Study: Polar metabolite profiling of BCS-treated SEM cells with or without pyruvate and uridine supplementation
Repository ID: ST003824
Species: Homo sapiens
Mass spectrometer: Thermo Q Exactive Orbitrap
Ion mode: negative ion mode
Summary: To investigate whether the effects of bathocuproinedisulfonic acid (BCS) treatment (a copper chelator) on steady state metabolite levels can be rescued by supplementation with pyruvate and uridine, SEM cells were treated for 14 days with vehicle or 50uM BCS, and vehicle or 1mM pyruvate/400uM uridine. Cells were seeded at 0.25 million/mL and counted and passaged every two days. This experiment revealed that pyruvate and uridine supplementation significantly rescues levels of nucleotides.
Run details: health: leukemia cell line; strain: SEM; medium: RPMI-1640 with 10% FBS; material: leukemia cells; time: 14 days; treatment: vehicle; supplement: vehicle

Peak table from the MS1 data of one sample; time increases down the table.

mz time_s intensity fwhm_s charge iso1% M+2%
496.849 780 1.0e5 22 - - -
417.871 780 9.6e4 19 - - -
93.001 780 6.2e4 312 - - -
419.871 782 1.5e5 20 - - -
415.873 782 1.4e5 18 - - -
521.983 782 4.9e5 17 1 11 -
162.893 782 3.4e5 31 - - -
543.951 782 2.6e5 17 1 27 17
159.894 782 2.2e5 29 - - -
158.893 782 1.3e5 33 - - -
418.872 783 1.3e5 19 - - -
579.028 783 1.2e5 11 - - -
242.873 783 2.8e5 28 - - -
161.894 783 1.2e5 42 - - -
497.848 783 1.1e5 24 - - -
498.849 783 8.5e4 20 - - -
271.472 783 8.0e4 17 2 27 -
391.033 783 7.7e4 12 - - -
501.851 783 7.2e4 17 - - -
240.871 785 7.2e5 31 - - -
237.871 785 4.9e5 29 - - -
234.872 785 4.5e5 29 - - -
239.871 785 3.1e5 26 - - -
112.988 785 2.2e5 12 - - -
164.895 785 1.3e5 34 - - -
495.848 785 6.7e4 21 - - -
316.847 785 6.5e4 24 - - -
349.041 786 4.5e5 15 1 17 -
499.849 786 1.5e5 28 - - -
238.870 787 5.3e5 27 - - -
229.959 787 2.1e5 20 - - -
347.026 790 4.3e5 16 1 16 -
208.976 790 6.9e4 11 - - -
142.999 793 9.6e4 138 - - -
318.848 793 9.1e4 24 - - -
129.019 794 8.3e5 16 - - -
115.076 794 7.6e5 71 - - -
133.087 794 6.8e4 312 - - -
215.997 799 1.1e5 17 - - -
136.964 799 1.0e5 19 - - -
187.061 801 6.3e4 278 - - -
135.045 801 6.1e4 315 - - -
127.004 810 6.0e5 33 1 8 -
231.948 810 9.9e4 13 - - -
162.960 813 6.0e4 45 - - -
237.124 814 1.2e5 312 - - -
232.925 814 8.3e4 11 - - -
112.988 816 1.9e5 6 - - -
715.944 816 6.1e4 22 - - -
129.019 818 8.5e5 102 - - -
121.029 818 7.2e5 94 - - -
153.112 818 1.2e5 22 - - -
345.058 821 2.2e5 11 1 13 -
112.988 822 2.2e5 6 - - -
216.051 822 2.2e5 11 - - -
367.052 822 1.4e5 42 1 20 -
445.941 822 1.2e5 10 - - -
685.100 822 9.4e4 9 1 29 -
146.046 822 8.4e4 15 - - -
284.041 822 7.3e4 8 - - -
240.051 823 6.4e5 9 1 13 -
663.116 823 2.3e5 9 1 24 7
447.942 823 1.7e5 9 1 13 40
444.942 823 1.4e5 9 - - -
502.013 823 1.1e5 8 1 23 -
441.943 823 9.7e4 9 1 16 67
446.943 823 7.5e4 11 - - -
342.045 824 6.9e5 12 1 12 -
110.025 824 3.6e5 200 - - -
364.027 824 2.2e5 11 1 10 -
159.527 824 1.7e5 11 - - -
424.036 824 1.5e5 10 1 25 -
386.009 824 6.6e4 12 - - -
172.062 824 6.2e4 12 - - -
516.966 825 1.0e5 21 - - -
289.020 825 9.4e4 11 - - -
358.018 825 8.1e4 11 - - -
112.988 830 1.8e5 6 - - -
112.988 836 2.1e5 8 - - -
351.057 836 8.8e4 3 - - -
175.017 836 6.6e4 19 - - -
198.954 841 8.4e4 270 - - -
112.988 844 2.2e5 6 - - -
235.079 844 7.2e4 22 - - -
178.060 845 8.9e4 20 - - -
348.029 847 6.1e4 14 1 28 -
379.206 850 1.2e5 13 - - -
183.113 850 1.3e6 20 - - -
347.026 850 4.7e5 17 - - -
195.086 850 2.2e5 22 - - -
369.198 850 9.4e4 13 - - -
199.098 850 6.9e4 312 - - -
131.083 852 4.4e5 20 - - -
138.093 852 2.0e5 18 - - -
556.974 852 7.3e4 12 - - -
182.109 852 5.9e4 17 - - -
205.095 853 1.1e5 22 - - -
112.988 855 2.2e5 6 - - -
229.976 855 2.1e5 84 - - -
185.987 855 9.7e4 124 - - -
319.013 855 6.8e4 18 - - -
272.883 864 1.4e5 31 - - -
442.932 864 1.4e5 17 1 16 -
115.076 864 6.6e5 39 - - -
194.906 864 5.2e5 39 - - -
116.928 864 4.1e5 37 - - -
196.976 867 6.1e4 11 - - -
371.462 869 8.6e4 15 2 28 -
721.964 869 6.3e4 12 - - -
195.906 870 7.8e4 37 - - -
254.981 872 5.1e5 14 1 6 4
519.049 879 1.2e5 13 1 23 -
112.937 879 5.9e4 23 - - -
213.999 890 2.8e5 163 1 9 -
258.921 890 1.1e5 233 - - -
170.009 890 7.2e4 137 - - -
115.076 901 6.0e5 6 - - -
254.981 901 1.2e5 12 - - -
121.029 903 6.5e5 31 - - -
112.988 903 1.8e5 16 - - -
166.054 906 1.9e5 311 - - -
129.019 907 6.1e5 6 - - -
115.076 907 5.9e5 6 - - -
238.892 911 1.4e5 15 - - -
121.029 912 6.7e5 5 - - -
99.009 912 3.6e5 82 - - -
185.112 912 1.1e5 326 - - -
109.041 912 8.0e4 307 - - -
115.076 914 6.8e5 9 - - -
112.988 915 1.6e5 5 - - -
366.970 917 1.3e5 19 - - -
410.931 917 1.2e5 20 - - -
410.937 917 1.2e5 19 - - -
322.980 917 1.2e5 16 1 12 -
410.988 918 1.3e5 19 - - -
454.924 918 8.6e4 16 1 13 -
378.988 920 2.9e5 17 - - -
426.955 920 1.6e5 8 - - -
410.915 920 1.1e5 14 - - -
410.904 920 1.1e5 17 - - -
411.018 920 1.0e5 19 - - -
167.976 920 1.7e5 17 - - -
212.973 920 1.4e5 19 - - -
432.942 921 2.0e5 17 1 21 8
168.984 921 2.0e5 20 - - -
410.982 923 9.0e4 8 - - -
105.019 924 3.2e5 11 - - -
112.988 929 1.5e5 11 - - -
406.902 931 1.1e5 137 - - -
135.945 931 1.0e5 277 - - -
444.947 932 1.1e5 17 - - -
115.076 932 6.7e5 45 - - -
121.029 932 6.4e5 19 - - -
105.019 934 3.3e5 140 - - -
141.002 934 1.7e5 16 - - -
335.007 938 9.1e4 19 - - -
80.965 938 3.4e5 31 - - -
351.003 943 6.1e4 12 - - -
271.987 949 1.3e5 11 1 15 -
779.963 951 6.9e4 22 1 37 -
389.475 952 6.5e4 19 2 46 -
129.019 954 6.1e5 40 - - -
232.925 954 1.1e5 94 - - -
173.958 954 7.0e4 216 - - -
121.029 956 6.2e5 14 - - -
87.045 959 2.7e5 31 - - -
112.988 962 1.2e5 11 - - -
363.977 965 2.8e5 17 1 15 5
129.019 966 6.3e5 8 - - -
115.076 968 7.1e5 45 - - -
121.029 970 6.1e5 8 - - -
129.019 973 5.6e5 6 - - -
110.025 973 2.9e5 30 - - -
129.019 981 5.7e5 9 - - -
172.958 981 5.2e5 226 - - -
80.965 981 3.4e5 22 - - -
110.025 981 3.1e5 8 - - -
154.947 981 1.8e5 226 - - -
250.948 981 1.3e5 132 - - -
156.943 981 6.3e4 210 - - -
121.029 987 6.7e5 19 - - -
99.009 987 3.1e5 20 - - -
328.925 987 1.7e5 158 - - -
90.971 987 9.2e4 308 - - -
334.003 988 9.4e4 17 1 14 -
121.029 996 5.9e5 6 - - -
112.988 996 1.4e5 6 - - -
425.971 999 7.4e4 16 1 14 -
129.019 999 5.7e5 22 - - -
110.025 999 2.9e5 25 - - -
114.020 999 7.5e4 315 - - -
401.960 1001 8.3e4 17 1 16 -
80.965 1002 3.4e5 33 - - -
112.988 1004 1.4e5 8 - - -
314.886 1008 7.7e4 125 - - -
115.076 1010 7.3e5 17 - - -
121.029 1010 6.5e5 20 - - -
74.991 1010 1.3e5 323 - - -
129.019 1016 5.2e5 53 - - -
180.958 1030 6.5e4 176 - - -
